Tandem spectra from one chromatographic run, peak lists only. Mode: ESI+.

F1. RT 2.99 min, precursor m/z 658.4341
129.101|999, 212.100|717, 265.150|845, 271.111|871, 287.148|691, 451.266|717, 553.198|666, 627.635|691, 654.138|691, 656.365|871

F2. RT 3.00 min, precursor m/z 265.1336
115.055|470, 128.058|232, 132.054|140, 145.065|139, 173.059|591, 190.063|431, 203.070|256, 205.086|999, 206.089|168, 217.085|478

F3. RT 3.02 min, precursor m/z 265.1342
115.054|214, 145.064|184, 173.060|659, 174.062|142, 190.063|388, 203.069|219, 205.086|999, 206.088|186, 209.117|167, 217.085|538

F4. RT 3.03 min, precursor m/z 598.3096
145.064|185, 167.068|159, 173.057|212, 205.087|215, 217.084|245, 235.096|473, 236.094|205, 265.107|999, 266.107|308, 401.160|483

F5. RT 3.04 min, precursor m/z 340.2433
105.032|266, 133.087|373, 155.099|243, 163.075|999, 177.111|356, 199.125|133, 221.138|183, 243.151|191, 338.107|310, 338.192|152

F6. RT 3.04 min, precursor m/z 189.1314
97.100|227, 98.104|63, 107.085|190, 111.080|58, 125.096|999, 126.099|116, 135.080|94, 143.106|52, 153.090|105, 171.100|446

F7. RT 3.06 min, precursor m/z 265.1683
128.061|304, 145.064|360, 147.043|272, 156.052|487, 173.059|595, 190.065|588, 205.086|588, 209.118|999, 217.086|480, 235.098|272

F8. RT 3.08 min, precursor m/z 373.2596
109.101|154, 119.087|86, 133.102|38, 135.117|151, 137.098|44, 175.147|131, 193.159|248, 194.160|77, 211.170|999, 212.173|154

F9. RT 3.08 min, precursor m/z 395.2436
145.100|585, 168.073|585, 207.062|609, 230.155|658, 233.161|999, 255.060|609, 319.095|975, 335.087|609, 356.239|585, 393.191|901

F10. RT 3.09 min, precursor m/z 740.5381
133.087|313, 177.110|196, 221.135|86, 265.165|113, 397.245|169, 485.297|117, 498.212|97, 723.439|999, 724.442|212, 725.436|144

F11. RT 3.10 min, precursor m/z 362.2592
105.034|300, 133.086|707, 155.098|354, 163.075|999, 177.113|750, 199.126|632, 221.138|568, 243.155|279, 265.162|362, 340.211|316

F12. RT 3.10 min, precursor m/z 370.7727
133.086|468, 144.077|194, 177.113|276, 199.124|282, 210.118|139, 211.167|170, 221.142|198, 362.222|999, 362.723|247, 363.222|137

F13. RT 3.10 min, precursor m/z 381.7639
133.086|104, 232.130|147, 362.221|437, 362.723|200, 370.735|280, 371.238|139, 373.212|999, 373.714|410, 374.215|153, 379.245|141

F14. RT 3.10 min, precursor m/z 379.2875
133.085|174, 177.112|238, 362.222|701, 362.723|213, 363.221|160, 370.737|602, 371.236|156, 371.741|206, 373.213|999, 373.715|328

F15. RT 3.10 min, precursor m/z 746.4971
162.065|742, 180.104|742, 209.108|771, 232.080|771, 269.134|742, 388.145|771, 396.968|742, 431.164|999, 567.226|771, 742.493|856

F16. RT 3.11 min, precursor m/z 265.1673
155.106|486, 171.867|407, 189.131|539, 191.105|500, 209.119|999, 210.113|460, 225.041|539, 229.141|828, 231.141|565, 249.150|565

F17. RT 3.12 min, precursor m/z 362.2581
105.032|438, 163.075|999, 164.080|149, 251.200|94, 308.220|160, 326.232|830, 327.238|211, 343.158|109, 344.242|147, 362.253|588

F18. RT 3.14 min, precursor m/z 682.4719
103.022|202, 337.104|543, 338.107|208, 339.184|112, 365.132|999, 366.142|501, 431.134|97, 629.359|226, 646.371|124, 646.619|151

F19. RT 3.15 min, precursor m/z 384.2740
124.080|162, 133.086|827, 155.099|330, 168.107|133, 177.112|999, 199.124|615, 221.138|822, 243.151|597, 265.163|326, 309.191|141

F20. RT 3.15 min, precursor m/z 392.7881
133.087|549, 166.091|196, 177.112|220, 221.138|263, 232.128|192, 243.151|299, 265.168|160, 384.235|999, 384.736|593, 385.240|213

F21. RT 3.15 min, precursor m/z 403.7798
133.087|129, 254.146|102, 384.232|220, 384.736|138, 385.239|160, 392.748|242, 393.248|204, 395.228|999, 395.730|249, 396.227|179

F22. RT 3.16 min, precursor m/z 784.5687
177.113|439, 178.116|259, 200.046|175, 365.150|175, 496.174|265, 686.050|187, 713.401|187, 767.462|999, 768.466|481, 769.460|168

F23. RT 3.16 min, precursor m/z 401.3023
133.087|255, 384.236|346, 384.734|164, 385.235|180, 392.751|999, 393.248|427, 393.748|247, 395.228|838, 395.729|451, 396.224|169

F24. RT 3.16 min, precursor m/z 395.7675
133.085|390, 134.090|346, 199.127|390, 210.116|528, 232.127|446, 254.141|459, 384.233|559, 384.735|999, 385.231|358, 393.249|541

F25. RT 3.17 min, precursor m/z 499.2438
107.050|345, 173.099|333, 181.049|425, 182.054|402, 203.142|345, 337.104|999, 338.108|529, 339.110|356, 496.681|413, 497.175|402

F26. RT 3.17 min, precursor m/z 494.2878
107.048|999, 133.065|396, 165.093|158, 181.050|146, 237.096|150, 297.148|643, 298.152|194, 315.157|607, 316.162|206, 321.143|154

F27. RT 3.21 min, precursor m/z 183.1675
109.100|61, 125.997|65, 137.011|56, 138.044|58, 153.054|218, 156.137|999, 157.141|110, 159.969|52, 171.065|112, 181.050|552

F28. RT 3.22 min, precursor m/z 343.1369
105.033|504, 149.058|160, 163.075|999, 164.080|78, 181.051|387, 251.202|78, 265.019|66, 283.027|113, 325.090|101, 326.094|69

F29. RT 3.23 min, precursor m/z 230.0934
105.034|329, 149.060|999, 150.064|119, 160.990|72, 179.002|54, 197.012|46, 207.054|43, 211.097|530, 212.099|135, 225.066|42

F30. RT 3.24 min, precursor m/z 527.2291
110.033|109, 125.057|126, 153.051|170, 154.064|159, 181.050|999, 184.071|106, 185.081|391, 199.061|132, 325.097|188, 343.104|314

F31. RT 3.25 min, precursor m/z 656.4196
129.102|504, 186.123|999, 217.082|677, 298.143|380, 343.102|363, 424.222|372, 606.654|380, 613.326|520, 653.341|413, 653.842|380

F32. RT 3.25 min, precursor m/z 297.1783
165.071|194, 194.073|367, 199.075|277, 202.075|208, 211.075|374, 223.077|370, 237.089|381, 237.129|205, 251.107|320, 279.137|999

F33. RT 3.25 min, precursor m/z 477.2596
195.078|116, 211.075|290, 219.082|163, 223.074|153, 261.127|114, 265.139|118, 279.139|913, 280.145|170, 297.149|999, 298.155|228

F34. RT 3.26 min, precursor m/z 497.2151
151.039|999, 152.041|49, 153.054|57, 154.060|46, 169.050|221, 185.081|178, 295.082|141, 313.091|264, 314.094|51, 337.106|50

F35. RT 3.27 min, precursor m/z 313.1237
105.033|177, 139.078|68, 145.098|82, 149.059|999, 151.039|85, 239.065|65, 259.130|63, 279.134|65, 311.147|75, 311.183|94

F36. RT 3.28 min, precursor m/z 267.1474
127.108|529, 128.063|490, 153.069|470, 179.104|490, 233.157|548, 247.090|627, 248.116|529, 249.142|725, 265.033|646, 265.142|999

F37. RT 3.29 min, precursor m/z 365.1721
196.101|999, 210.116|651, 222.133|674, 251.127|860, 251.192|651, 309.168|883, 326.229|651, 327.229|674, 349.199|720, 363.212|720

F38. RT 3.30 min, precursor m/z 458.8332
133.087|674, 166.090|414, 221.142|471, 232.131|536, 233.079|439, 251.162|812, 252.168|511, 265.165|552, 450.272|999, 450.778|861

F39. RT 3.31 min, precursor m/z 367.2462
195.104|48, 222.137|36, 251.125|201, 252.130|51, 308.162|36, 309.166|155, 341.143|38, 349.174|111, 365.136|999, 365.191|99

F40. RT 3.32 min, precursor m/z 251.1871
107.049|587, 157.100|999, 159.012|521, 187.080|630, 192.107|565, 208.089|565, 211.063|955, 212.097|565, 233.086|803, 249.150|847

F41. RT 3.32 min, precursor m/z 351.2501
99.042|491, 102.095|508, 201.096|454, 209.051|436, 231.054|436, 243.130|454, 260.056|454, 271.104|508, 333.209|635, 349.199|999

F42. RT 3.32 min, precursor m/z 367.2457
168.054|34, 205.080|34, 243.094|49, 251.127|195, 252.127|40, 291.153|74, 293.134|57, 309.166|80, 365.134|999, 365.186|90

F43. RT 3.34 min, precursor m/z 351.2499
150.100|436, 151.093|472, 177.117|436, 271.183|509, 305.064|436, 305.120|545, 331.190|472, 333.204|727, 349.158|581, 349.196|999

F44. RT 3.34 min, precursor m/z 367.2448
197.062|30, 243.097|43, 251.128|82, 293.141|63, 309.164|68, 310.172|31, 337.106|30, 365.136|999, 365.191|140, 365.232|41

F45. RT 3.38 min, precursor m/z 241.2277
117.090|289, 119.089|355, 123.118|588, 155.105|289, 163.075|322, 173.047|733, 205.123|455, 223.132|433, 239.087|999, 239.128|466

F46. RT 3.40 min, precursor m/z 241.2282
121.102|431, 134.994|257, 161.021|257, 163.070|476, 171.141|257, 191.062|312, 200.089|247, 218.095|312, 239.087|999, 239.125|385

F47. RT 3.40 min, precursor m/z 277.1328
149.086|396, 167.053|448, 198.088|396, 219.218|413, 220.117|431, 231.925|534, 255.145|448, 258.256|396, 275.114|448, 275.254|999

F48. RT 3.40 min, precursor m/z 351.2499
129.086|306, 208.008|333, 232.065|386, 232.095|346, 235.088|333, 253.138|333, 307.146|893, 308.143|346, 349.159|999, 349.196|919

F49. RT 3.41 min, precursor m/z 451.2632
111.044|128, 155.070|183, 173.081|268, 217.107|999, 218.109|135, 261.130|163, 323.170|95, 345.146|113, 433.207|677, 434.212|220

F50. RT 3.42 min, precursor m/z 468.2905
111.043|252, 155.069|304, 173.078|422, 217.107|999, 235.117|231, 261.131|194, 323.166|246, 345.156|215, 433.209|928, 434.209|367

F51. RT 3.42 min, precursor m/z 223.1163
99.963|699, 128.079|699, 142.048|999, 202.104|999, 204.133|766, 205.100|733, 205.120|666, 205.168|699, 207.136|799, 212.086|733

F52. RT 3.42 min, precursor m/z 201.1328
101.059|394, 109.101|53, 111.044|999, 112.047|99, 129.055|324, 137.095|105, 147.066|75, 162.060|53, 179.064|57, 183.100|164

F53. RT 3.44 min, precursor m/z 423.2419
95.084|45, 127.075|40, 223.095|999, 224.097|127, 239.095|42, 241.103|103, 273.134|45, 274.042|45, 421.218|57, 423.237|79

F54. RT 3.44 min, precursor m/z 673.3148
140.047|100, 151.039|114, 155.068|86, 163.077|77, 181.050|999, 182.055|93, 199.058|121, 313.092|128, 331.153|84, 343.106|248

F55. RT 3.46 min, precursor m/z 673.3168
137.060|97, 151.039|999, 152.044|59, 163.074|66, 169.048|150, 181.051|68, 295.083|61, 313.091|701, 314.093|133, 327.156|124

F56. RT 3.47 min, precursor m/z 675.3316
137.061|97, 151.040|999, 152.042|119, 169.050|122, 313.092|601, 314.093|110, 327.159|117, 337.104|235, 345.180|89, 365.135|412

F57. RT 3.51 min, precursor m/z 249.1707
121.898|650, 129.023|600, 133.105|625, 153.091|625, 161.089|600, 166.137|749, 190.078|650, 203.074|600, 229.091|650, 247.087|999

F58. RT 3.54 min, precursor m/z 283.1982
107.049|999, 108.052|83, 128.062|47, 133.066|166, 145.102|42, 147.080|122, 153.125|44, 189.128|188, 190.133|48, 281.156|66

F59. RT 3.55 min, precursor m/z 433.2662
107.048|395, 131.049|418, 133.066|116, 187.111|138, 213.128|155, 307.171|999, 308.174|221, 349.180|259, 350.181|119, 361.180|357

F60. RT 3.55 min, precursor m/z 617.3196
98.974|296, 105.076|232, 185.044|232, 283.168|304, 285.172|408, 393.395|240, 614.248|999, 614.753|712, 615.252|568, 615.755|424

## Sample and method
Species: Homo sapiens
MS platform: maXis
Preparation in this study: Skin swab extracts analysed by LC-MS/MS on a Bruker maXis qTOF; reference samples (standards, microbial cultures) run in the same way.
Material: skin swab
Project: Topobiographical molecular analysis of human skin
